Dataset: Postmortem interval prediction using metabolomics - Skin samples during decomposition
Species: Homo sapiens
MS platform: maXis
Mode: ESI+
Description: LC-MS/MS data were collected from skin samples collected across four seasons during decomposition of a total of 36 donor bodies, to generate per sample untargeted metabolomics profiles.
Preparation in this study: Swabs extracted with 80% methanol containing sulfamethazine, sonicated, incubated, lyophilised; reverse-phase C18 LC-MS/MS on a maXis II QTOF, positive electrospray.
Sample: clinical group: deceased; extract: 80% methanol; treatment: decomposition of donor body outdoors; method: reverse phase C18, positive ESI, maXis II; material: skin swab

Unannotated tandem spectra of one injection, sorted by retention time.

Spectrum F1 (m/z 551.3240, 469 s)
m/z:
105.037 177.094 181.002 243.092 268.172 275.202 314.249 337.102 406.219 409.165 465.387 477.256 496.234 549.242 549.285 549.327 549.360 551.317
rel. int.:
16.8 16.8 15.4 12.2 10.7 10.7 14.1 23.8 12.0 13.8 11.1 13.6 13.6 12.9 32.9 41.5 40.4 100.0

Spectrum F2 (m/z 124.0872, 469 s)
m/z:
105.955 107.402 124.086
rel. int.:
18.6 4.9 100.0

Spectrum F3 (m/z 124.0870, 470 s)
m/z:
108.039 124.087
rel. int.:
8.7 100.0

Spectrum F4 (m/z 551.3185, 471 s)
m/z:
95.095 123.083 178.094 212.907 228.029 233.222 251.122 265.010 327.113 331.276 377.196 378.190 449.249 451.265 537.236 549.300 549.364 551.320
rel. int.:
3.7 4.0 4.9 3.7 3.7 4.8 3.7 3.9 4.7 3.9 5.1 4.4 4.1 3.8 3.7 3.7 19.7 100.0

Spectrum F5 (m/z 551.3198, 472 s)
m/z:
95.071 161.055 191.124 205.111 225.154 255.161 279.137 291.078 309.194 319.198 330.938 375.187 477.244 515.446 549.325 549.374 549.429 549.793
rel. int.:
23.5 27.1 16.1 16.1 18.8 17.7 25.9 19.2 19.6 16.5 17.3 21.6 28.2 29.8 100.0 57.3 32.2 22.7

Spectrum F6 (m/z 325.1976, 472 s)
m/z:
95.083 156.100 175.150 225.063 247.255 265.250 283.267 289.252 305.278 307.215 325.197
rel. int.:
5.4 6.1 7.0 7.6 4.9 5.6 4.1 5.7 4.5 5.1 100.0

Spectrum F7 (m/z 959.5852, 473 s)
m/z:
129.056 183.103 201.112 215.126 255.158 255.200 327.212 327.255 341.266 401.221 415.229 416.223 473.302 615.335 616.331 815.421 816.442 959.593
rel. int.:
27.7 47.3 94.8 27.0 36.6 29.0 17.8 37.5 40.7 35.3 100.0 18.5 30.1 62.1 18.0 23.5 24.8 18.8

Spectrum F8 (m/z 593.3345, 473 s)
m/z:
167.111 201.153 215.177 249.052 263.237 267.185 295.169 325.140 411.359 419.224 469.230 535.169 537.229 537.290 590.399 591.312 591.394 593.328
rel. int.:
7.0 8.1 7.5 7.6 11.8 8.3 7.2 9.5 8.1 7.1 8.1 7.3 7.1 22.3 8.5 16.5 12.3 100.0

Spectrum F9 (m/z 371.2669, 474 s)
m/z:
98.104 105.070 124.122 165.128 225.151 231.092 231.112 235.173 245.122 251.219 253.215 284.182 291.274 353.287 369.243 369.289 369.349 371.265
rel. int.:
7.2 6.7 7.8 6.4 5.9 7.1 10.0 6.0 5.9 6.0 4.9 4.2 5.6 4.5 7.2 5.1 5.6 100.0

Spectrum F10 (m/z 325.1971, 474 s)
m/z:
101.991 139.148 213.157 229.183 261.258 265.251 273.087 279.223 285.277 285.986 306.263 323.190 323.286 325.193
rel. int.:
6.5 5.6 7.4 5.7 5.1 3.5 6.5 4.3 1.5 6.0 3.5 6.4 4.6 100.0

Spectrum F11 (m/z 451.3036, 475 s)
m/z:
121.105 151.120 195.096 199.109 251.056 253.212 339.235 349.359 350.244 405.095 415.297 431.342 435.296 437.328 449.289 449.327 449.376 451.303
rel. int.:
13.7 8.7 12.3 14.0 9.3 9.7 10.4 8.9 8.9 11.0 8.5 9.5 13.1 9.5 9.7 9.3 9.1 100.0

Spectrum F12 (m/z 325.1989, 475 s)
m/z:
139.151 171.137 200.129 267.277 284.256 291.271 305.232 308.242 310.237 323.206 325.201
rel. int.:
6.8 9.8 7.1 6.9 8.3 4.0 8.9 7.8 5.8 9.3 100.0

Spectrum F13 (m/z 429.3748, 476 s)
m/z:
145.107 157.120 159.109 175.148 183.114 187.145 201.167 239.184 247.224 271.199 311.224 393.361 411.340 411.364 413.347 413.382 427.371 429.372
rel. int.:
20.6 21.2 31.8 21.5 25.5 20.6 25.5 25.2 21.2 29.3 20.6 27.7 38.3 40.2 31.5 21.8 39.3 100.0

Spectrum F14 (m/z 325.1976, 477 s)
m/z:
111.115 139.144 149.137 173.087 199.080 247.242 267.164 269.123 283.264 285.266 289.138 323.146 323.250 325.198
rel. int.:
5.2 5.0 5.2 3.6 5.0 5.6 6.4 12.3 4.8 5.6 6.4 5.5 8.2 100.0

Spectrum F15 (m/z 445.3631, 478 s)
m/z:
135.121 174.131 175.145 177.064 227.139 273.234 287.194 288.266 333.069 359.155 389.173 409.306 427.346 428.354 430.299 443.278 443.339 445.361
rel. int.:
12.0 14.5 13.6 12.9 21.7 11.5 18.0 13.1 13.1 12.4 12.0 14.5 14.0 11.5 14.0 19.4 45.6 100.0

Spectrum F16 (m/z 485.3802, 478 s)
m/z:
95.088 127.137 129.057 140.106 175.100 215.142 227.123 263.048 289.124 315.188 347.254 386.282 415.244 441.159 442.253 467.315 483.391 485.377
rel. int.:
5.5 3.9 3.6 5.1 3.1 2.9 3.6 4.0 3.3 5.7 3.1 3.6 3.4 2.9 2.9 3.3 2.9 100.0

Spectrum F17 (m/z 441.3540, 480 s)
m/z:
171.121 186.151 189.161 203.140 211.087 236.156 259.212 267.180 269.243 271.142 299.235 328.289 425.325 425.357 426.347 439.330 439.381 441.351
rel. int.:
3.5 4.1 6.6 3.9 3.6 3.9 7.5 5.5 3.5 4.0 4.8 4.9 9.5 8.5 5.1 5.3 10.1 100.0

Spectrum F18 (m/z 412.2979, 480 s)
m/z:
95.079 160.105 171.099 173.140 214.162 231.108 232.117 233.120 245.078 245.127 263.146 276.263 371.189 371.272 372.274 373.280 410.265 410.365
rel. int.:
4.0 3.8 5.4 4.6 4.1 11.2 4.8 6.0 6.7 4.1 5.7 4.5 4.7 100.0 20.2 3.7 3.9 4.5

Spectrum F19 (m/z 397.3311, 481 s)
m/z:
95.049 97.102 173.103 175.156 177.020 179.193 215.167 293.242 321.275 333.192 337.102 341.291 358.244 380.326 394.335 395.282 395.356 397.326
rel. int.:
15.9 4.4 5.2 6.3 4.8 7.0 6.9 6.8 4.6 4.3 3.7 5.3 3.2 2.9 4.0 6.0 8.8 100.0

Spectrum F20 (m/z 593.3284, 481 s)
m/z:
111.113 177.129 183.027 237.077 239.161 279.218 286.142 297.233 299.045 309.289 463.193 481.219 537.273 590.375 590.441 591.382 591.422 593.323
rel. int.:
7.6 8.7 7.6 7.8 9.4 7.3 7.8 13.1 7.8 7.3 10.6 7.6 11.9 8.7 7.7 7.6 13.7 100.0

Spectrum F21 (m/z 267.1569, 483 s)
m/z:
195.086 221.114 251.202 267.153
rel. int.:
16.4 13.5 26.3 100.0

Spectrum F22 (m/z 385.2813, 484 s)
m/z:
119.086 215.179 225.082 229.179 245.129 246.149 246.784 283.011 338.341 348.261 365.271 369.240 383.203 383.229 383.350 385.285
rel. int.:
3.8 4.6 8.0 6.5 15.8 6.8 1.9 1.8 6.8 3.2 3.6 4.8 3.5 4.7 2.3 100.0

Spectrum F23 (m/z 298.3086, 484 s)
m/z:
102.091 121.094 165.067 169.112 183.139 200.108 229.187 256.270 261.228 279.212 279.253
rel. int.:
83.9 100.0 87.4 92.8 51.8 42.8 58.9 94.6 67.9 66.1 67.9

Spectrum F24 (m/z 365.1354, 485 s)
m/z:
82.972 82.988 85.096 99.084 99.120 141.160 142.168 147.123 163.076 223.151 243.112 277.816 294.207 349.286 362.250 363.174 363.288 365.131
rel. int.:
2.7 3.1 3.3 3.5 3.7 5.0 3.9 4.5 2.6 8.4 2.5 2.9 3.2 3.9 3.1 3.3 3.4 100.0

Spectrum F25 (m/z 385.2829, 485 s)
m/z:
104.967 111.084 136.122 160.122 196.126 213.175 243.091 245.052 245.084 245.128 246.132 253.231 368.338 383.001 383.226 383.269 383.326 385.284
rel. int.:
3.2 2.5 2.6 2.3 2.6 2.8 3.2 3.0 3.5 13.5 4.6 6.7 2.4 2.6 2.0 6.0 3.3 100.0

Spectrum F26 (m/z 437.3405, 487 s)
m/z:
97.066 117.072 123.111 149.138 155.004 159.118 161.135 187.110 226.129 227.137 233.194 295.262 395.306 397.289 398.305 421.307 435.348 437.338
rel. int.:
16.7 15.9 18.0 14.0 11.6 10.8 12.6 13.7 13.2 11.6 16.1 13.2 22.6 11.3 13.7 11.8 12.4 100.0

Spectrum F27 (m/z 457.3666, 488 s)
m/z:
96.044 162.134 187.163 205.151 215.183 217.203 235.169 252.247 288.176 339.289 411.352 420.280 429.095 439.361 440.405 455.352 455.379 457.360
rel. int.:
27.9 23.2 20.7 41.8 25.7 22.4 20.7 23.6 24.5 23.6 34.6 23.6 27.0 46.4 23.2 27.4 46.0 100.0

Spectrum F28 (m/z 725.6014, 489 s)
m/z:
82.989 85.103 86.106 141.164 142.166 223.099 223.146 224.115 224.140 224.153 241.158 363.304 364.306 365.134 365.303 366.140 723.420 723.517
rel. int.:
13.7 17.4 6.7 87.5 7.2 7.0 64.9 7.9 10.4 9.9 5.3 90.5 25.2 100.0 4.9 25.1 5.8 6.9

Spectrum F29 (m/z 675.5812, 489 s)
m/z:
99.083 117.088 175.128 233.173 311.255 312.319 323.072 365.131 375.185 395.271 396.273 397.258 397.279 484.345 535.427 536.409 673.469 675.577
rel. int.:
5.8 9.1 6.3 6.0 7.9 5.9 5.9 14.2 6.5 100.0 19.9 11.9 10.4 5.9 10.0 7.5 10.0 16.8

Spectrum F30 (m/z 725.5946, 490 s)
m/z:
82.988 85.104 99.119 141.165 142.168 223.146 224.152 241.157 361.269 363.301 364.238 364.305 365.043 365.133 365.290 365.322 366.139 723.381
rel. int.:
6.2 8.8 4.2 71.5 12.2 98.4 7.1 7.6 2.8 100.0 4.7 27.4 3.9 80.0 2.7 2.7 15.2 6.9

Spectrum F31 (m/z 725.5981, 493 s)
m/z:
82.989 85.101 99.115 141.165 142.166 223.143 224.147 225.150 241.152 363.301 364.304 365.071 365.135 365.309 366.128 723.405 725.600
rel. int.:
9.6 4.0 4.1 46.7 8.0 49.0 2.9 2.1 3.6 100.0 16.1 4.6 54.1 5.3 10.0 3.2 11.2

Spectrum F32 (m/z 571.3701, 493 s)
m/z:
157.017 211.136 218.106 241.106 245.133 277.204 300.257 305.079 307.209 367.239 368.243 423.355 429.244 431.215 432.221 569.328 569.431 571.370
rel. int.:
3.2 3.5 3.2 4.0 2.7 2.6 3.0 8.0 2.7 11.8 3.0 8.1 3.0 27.3 11.4 5.4 6.5 100.0

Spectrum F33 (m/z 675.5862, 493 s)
m/z:
115.081 117.092 159.985 249.071 257.225 311.176 311.242 311.255 337.104 365.122 377.261 395.271 396.272 397.276 398.222 535.428 673.473 675.588
rel. int.:
2.2 3.7 2.3 2.2 2.4 2.2 3.3 3.1 2.5 3.8 6.3 100.0 28.8 5.4 3.3 7.5 2.5 27.3

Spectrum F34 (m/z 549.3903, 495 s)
m/z:
111.052 111.074 129.046 137.041 255.181 265.085 277.180 297.254 327.253 328.261 405.123 405.213 405.237 406.245 409.161 409.195 409.240 549.386
rel. int.:
15.0 16.7 22.5 21.5 29.0 100.0 29.0 17.2 87.0 32.0 20.8 15.2 21.0 24.3 19.3 17.5 38.5 40.3

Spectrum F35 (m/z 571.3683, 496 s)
m/z:
95.084 135.819 203.097 205.167 257.012 279.239 287.069 305.047 305.082 349.224 367.244 431.216 432.210 433.217 445.242 569.407 569.448 571.369
rel. int.:
1.0 1.2 0.9 1.0 1.0 1.0 1.6 1.6 3.3 1.1 8.6 27.1 3.7 1.3 1.3 1.5 2.4 100.0

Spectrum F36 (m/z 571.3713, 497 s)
m/z:
202.169 231.167 241.103 305.068 333.064 349.240 367.159 367.244 368.231 369.230 431.073 431.215 432.217 433.221 445.236 446.229 569.405 571.372
rel. int.:
0.7 0.7 0.7 2.4 0.7 2.5 0.9 8.9 0.8 0.7 0.8 26.4 3.3 1.0 1.4 0.7 1.7 100.0

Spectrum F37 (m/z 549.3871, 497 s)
m/z:
107.091 111.040 129.050 137.035 183.098 248.066 255.193 265.085 266.092 270.253 274.201 327.249 328.257 337.102 405.238 409.233 410.238 549.395
rel. int.:
14.2 15.7 22.5 64.6 16.1 13.3 29.4 82.8 24.5 13.1 22.9 61.0 14.4 15.7 45.3 63.5 23.8 100.0

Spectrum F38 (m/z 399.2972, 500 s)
m/z:
109.105 161.138 163.065 169.111 187.125 187.156 203.187 243.215 245.072 245.123 259.144 263.082 263.143 397.270 397.303 397.358 397.408 399.302
rel. int.:
4.9 4.9 6.4 8.5 8.1 6.4 8.0 8.8 4.4 7.8 16.3 4.8 5.4 4.8 5.4 4.8 4.5 100.0

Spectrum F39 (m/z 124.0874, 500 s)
m/z:
123.092 123.964 124.082
rel. int.:
12.6 39.8 100.0

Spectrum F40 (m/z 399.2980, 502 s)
m/z:
141.086 149.130 163.148 169.072 191.171 223.210 235.238 242.168 245.080 245.126 259.126 339.142 379.003 381.287 381.325 383.322 397.394 399.298
rel. int.:
4.5 3.0 3.7 3.1 2.3 2.3 3.6 4.6 3.7 4.6 5.3 3.0 5.2 4.1 4.3 4.5 3.7 100.0

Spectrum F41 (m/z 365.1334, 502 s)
m/z:
82.960 82.988 85.100 141.092 171.123 187.138 287.235 325.297 363.348 365.131
rel. int.:
4.8 14.8 6.7 6.5 5.4 2.3 2.7 5.9 7.3 100.0

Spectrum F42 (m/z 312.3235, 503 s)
m/z:
97.104 102.090 149.059 159.082 175.012 188.075 207.201 221.127 247.178 270.268 275.196 279.224 293.213 294.185
rel. int.:
85.5 100.0 39.1 68.1 63.8 18.8 72.5 44.9 69.6 71.0 81.2 62.3 71.0 36.3

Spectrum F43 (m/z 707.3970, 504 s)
m/z:
101.099 233.180 270.189 297.024 315.036 337.080 337.097 365.138 371.305 475.145 549.271 577.273 578.247 613.363 651.316 671.546 705.483 707.392
rel. int.:
5.9 8.3 6.2 9.9 7.8 8.0 7.2 21.5 6.6 5.8 6.9 6.2 6.0 18.3 6.8 8.2 8.3 100.0

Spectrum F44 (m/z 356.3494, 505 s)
m/z:
95.065 97.094 121.102 125.125 153.164 168.150 191.142 268.264 298.237 303.321 310.339 321.309 328.344 356.348
rel. int.:
9.8 7.6 8.7 8.3 5.1 1.5 6.9 4.2 4.1 4.2 5.0 5.4 8.6 100.0

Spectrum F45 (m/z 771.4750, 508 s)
m/z:
274.190 305.075 341.291 365.140 393.287 399.289 441.207 477.288 499.259 549.334 567.342 568.351 569.345 631.299 632.312 769.536 769.601 771.471
rel. int.:
1.5 2.2 1.6 1.8 2.1 2.3 1.6 4.7 1.8 4.5 12.8 5.0 1.9 8.9 2.0 2.4 1.9 100.0

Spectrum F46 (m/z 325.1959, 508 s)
m/z:
97.103 137.989 285.242 298.157 307.190 323.260 323.285 325.195
rel. int.:
16.2 6.4 9.0 4.9 5.6 4.6 5.6 100.0

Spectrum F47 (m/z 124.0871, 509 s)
m/z:
105.956 124.086
rel. int.:
4.3 100.0

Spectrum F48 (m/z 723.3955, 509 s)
m/z:
209.191 277.211 293.146 337.092 353.079 465.202 521.271 539.214 555.187 556.217 557.212 593.238 611.241 667.329 668.335 720.502 721.397 723.387
rel. int.:
3.9 3.6 4.4 5.4 4.9 10.9 7.0 3.4 10.2 4.4 4.8 6.5 6.6 13.6 6.7 5.7 6.8 100.0

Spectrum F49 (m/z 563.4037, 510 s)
m/z:
124.083 129.051 169.061 197.095 197.120 223.171 249.190 255.192 279.090 309.184 341.203 341.267 342.268 387.366 423.242 527.342 561.387 561.423
rel. int.:
7.4 13.9 7.6 8.0 14.5 7.6 7.1 10.2 8.2 13.5 8.4 100.0 40.8 8.5 9.5 6.9 14.7 10.1

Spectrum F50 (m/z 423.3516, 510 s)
m/z:
111.124 175.152 177.166 180.989 187.143 199.000 217.188 231.207 233.183 235.173 319.331 327.266 368.197 385.253 385.272 385.300 421.301 421.365
rel. int.:
44.9 100.0 35.4 66.9 32.0 34.8 39.3 47.8 32.0 39.3 36.0 33.7 41.0 32.0 33.2 54.5 61.8 49.4

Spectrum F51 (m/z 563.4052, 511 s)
m/z:
95.085 101.063 129.049 149.052 151.095 197.116 242.156 261.102 274.220 279.102 301.293 309.210 341.269 342.271 419.238 423.251 561.379 563.402
rel. int.:
8.8 6.9 7.5 4.6 4.5 15.2 4.9 4.5 4.6 4.9 5.5 6.8 100.0 15.8 5.1 7.5 6.0 24.9

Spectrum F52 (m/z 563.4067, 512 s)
m/z:
101.060 111.043 129.055 147.065 197.119 209.082 255.190 265.070 266.207 279.097 327.244 341.269 342.274 343.263 419.252 423.238 505.381 563.400
rel. int.:
9.7 6.0 17.1 8.1 16.3 8.4 8.4 7.1 5.8 16.4 8.1 100.0 30.9 7.3 9.3 11.9 6.6 34.9

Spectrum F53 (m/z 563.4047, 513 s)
m/z:
101.064 129.054 169.104 197.104 211.142 255.194 279.100 279.238 297.096 306.279 309.213 341.267 342.269 419.245 528.348 560.373 561.397 563.405
rel. int.:
4.2 14.0 4.7 3.9 4.7 14.2 7.4 4.5 4.1 5.3 4.6 100.0 19.6 4.8 4.8 4.9 5.1 20.5

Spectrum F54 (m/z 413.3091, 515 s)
m/z:
113.083 145.100 147.118 155.091 161.087 175.117 221.153 232.800 238.094 257.203 263.147 286.261 309.269 355.339 397.342 411.206 411.356
rel. int.:
76.4 50.6 40.5 53.9 56.2 40.5 64.1 41.6 37.1 69.7 61.8 45.0 50.6 69.7 56.2 41.6 100.0

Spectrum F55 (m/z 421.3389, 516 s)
m/z:
96.093 111.119 127.015 135.115 173.132 180.979 185.047 191.176 192.182 199.151 205.144 217.160 223.143 225.152 232.181 264.160 269.228 349.309
rel. int.:
52.8 90.7 45.4 56.5 56.5 46.3 48.1 100.0 51.9 75.0 45.4 75.0 55.6 58.3 51.9 46.3 71.3 50.9

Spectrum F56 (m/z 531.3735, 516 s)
m/z:
112.041 157.122 185.114 199.168 233.057 247.070 248.165 265.081 266.087 277.140 377.185 391.212 405.203 405.237 406.242 514.438 529.378 531.378
rel. int.:
6.1 6.8 7.7 5.9 5.0 4.8 4.7 44.2 6.2 5.9 5.6 14.4 9.1 10.3 6.0 7.3 6.5 100.0

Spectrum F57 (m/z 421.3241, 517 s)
m/z:
98.980 131.075 133.104 141.164 145.047 145.093 149.025 180.988 223.142 237.052 245.229 294.157 353.063 367.157 392.340 405.316 419.251 419.349
rel. int.:
35.1 32.7 37.0 100.0 41.8 37.6 45.5 78.2 69.7 36.4 38.2 34.6 38.8 38.2 35.1 38.2 54.6 73.3

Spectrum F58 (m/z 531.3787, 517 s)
m/z:
82.075 133.088 182.115 183.099 183.171 185.089 185.109 225.106 265.031 265.084 266.080 269.254 305.171 391.212 405.205 406.214 406.246 531.372
rel. int.:
4.5 5.3 5.3 4.7 5.2 4.5 6.5 3.9 4.1 39.5 4.5 5.2 4.5 8.9 11.1 5.4 4.5 100.0

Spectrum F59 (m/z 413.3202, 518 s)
m/z:
83.085 95.085 104.965 107.068 161.126 177.126 187.115 190.165 215.186 269.248 275.216 281.228 283.293 372.295 395.375 411.295 411.355 413.319
rel. int.:
28.6 23.6 19.3 24.9 19.3 21.3 19.3 20.9 19.6 19.6 21.6 21.6 26.6 20.6 20.6 20.9 20.6 100.0

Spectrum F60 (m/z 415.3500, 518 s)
m/z:
95.085 147.058 148.054 153.072 159.092 197.132 217.168 243.172 256.199 269.178 372.301 395.389 397.326 399.344 413.244 413.319 413.385 415.356
rel. int.:
25.0 29.3 19.4 21.4 21.1 18.4 21.1 23.0 19.1 19.4 18.8 17.4 18.1 37.5 29.3 40.1 23.7 100.0

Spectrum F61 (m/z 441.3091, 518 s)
m/z:
115.067 127.079 149.140 174.968 175.012 176.012 191.180 205.189 273.233 287.279 299.152 301.181 315.173 318.163 405.409 407.387 423.341 425.356
rel. int.:
13.0 19.2 14.1 13.5 100.0 16.2 30.0 16.2 13.2 13.8 17.8 13.8 16.5 22.4 13.2 28.4 13.8 13.5

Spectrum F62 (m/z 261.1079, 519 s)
m/z:
259.101 261.109
rel. int.:
9.4 100.0

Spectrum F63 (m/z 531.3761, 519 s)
m/z:
175.011 186.110 251.148 256.264 261.121 265.078 326.322 331.218 341.297 354.350 361.185 391.221 392.241 405.194 405.241 419.213 487.368 531.379
rel. int.:
6.9 7.8 6.8 10.0 8.0 15.6 7.4 7.6 8.2 6.6 8.4 18.0 7.2 8.5 12.4 8.9 7.6 100.0

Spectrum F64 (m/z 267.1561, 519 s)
m/z:
95.082 99.019 209.120 249.135 251.196 267.155
rel. int.:
14.6 34.0 19.4 19.0 18.6 100.0

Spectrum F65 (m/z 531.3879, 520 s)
m/z:
105.066 183.173 185.115 208.129 247.044 251.184 265.081 266.076 329.218 391.203 392.233 405.217 405.249 406.210 455.343 473.333 489.421 529.385
rel. int.:
12.9 13.6 30.2 13.1 12.3 12.6 100.0 19.7 13.9 20.7 18.6 23.6 28.6 18.9 13.4 12.6 13.9 27.6

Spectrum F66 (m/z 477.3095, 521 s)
m/z:
105.067 167.102 169.106 176.022 177.074 177.131 196.997 214.976 249.158 337.033 337.155 338.132 338.166 352.408 355.157 437.334 475.294 475.380
rel. int.:
14.8 15.1 17.0 14.3 12.9 20.3 56.6 13.2 16.8 12.1 100.0 15.9 42.3 17.3 13.7 12.4 17.0 19.5

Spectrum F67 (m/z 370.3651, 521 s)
m/z:
139.095 163.139 199.135 215.138 241.142 285.228 325.139 325.181 326.112 350.836 352.361 368.144 368.314 368.432 370.362
rel. int.:
2.6 12.4 12.2 9.6 4.0 7.0 3.5 12.4 6.1 8.6 14.3 4.9 11.9 9.6 100.0

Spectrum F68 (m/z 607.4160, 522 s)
m/z:
95.080 153.082 157.086 171.132 175.115 191.176 192.136 255.204 255.225 256.231 322.157 335.243 461.324 521.349 604.403 605.407 605.440 607.417
rel. int.:
5.9 4.8 4.0 7.0 4.3 4.3 4.7 5.2 4.2 5.6 5.2 4.5 6.8 4.2 4.8 4.8 5.3 100.0

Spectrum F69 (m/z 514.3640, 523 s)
m/z:
175.013 176.019 193.029 315.169 316.183 337.171 455.238 455.324 456.341 477.314
rel. int.:
100.0 8.4 5.8 19.7 3.2 2.6 3.3 13.7 2.1 4.4

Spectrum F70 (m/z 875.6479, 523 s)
m/z:
175.011 196.995 309.280 337.094 337.149 421.210 421.325 422.276 422.329 423.341 477.305 478.304 873.603 873.666
rel. int.:
3.2 3.3 2.5 2.4 4.7 2.0 100.0 4.6 19.6 8.9 25.0 9.6 3.7 6.3

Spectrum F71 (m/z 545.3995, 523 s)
m/z:
99.083 133.090 159.037 171.111 172.083 185.109 247.070 255.240 265.038 265.079 266.062 266.082 405.237 406.244 527.377 543.327 543.380 543.510
rel. int.:
5.9 5.2 5.7 5.6 5.5 33.6 5.1 8.0 14.0 100.0 7.4 8.6 80.7 14.5 5.6 6.2 15.3 5.0

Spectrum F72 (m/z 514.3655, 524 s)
m/z:
175.014 176.018 193.020 315.098 315.170 316.126 316.171 337.163 455.328 456.319 477.318
rel. int.:
100.0 10.6 4.4 2.8 16.4 3.3 4.9 2.8 10.8 2.2 5.5

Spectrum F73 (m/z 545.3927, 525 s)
m/z:
175.015 185.114 186.114 247.073 265.080 266.063 405.114 405.238 406.157 406.240 407.235 543.380 545.392
rel. int.:
0.8 7.6 1.3 0.8 25.0 1.0 0.7 25.9 0.7 4.9 1.5 1.0 100.0

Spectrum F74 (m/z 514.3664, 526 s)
m/z:
113.061 157.002 175.015 176.016 193.027 193.087 256.259 267.156 315.167 316.138 316.174 337.151 455.324 456.255 456.330 457.346 477.285 477.310
rel. int.:
2.0 3.7 100.0 14.4 5.0 2.0 2.8 2.1 19.6 2.3 5.6 3.8 22.9 2.7 14.5 2.1 3.2 7.9
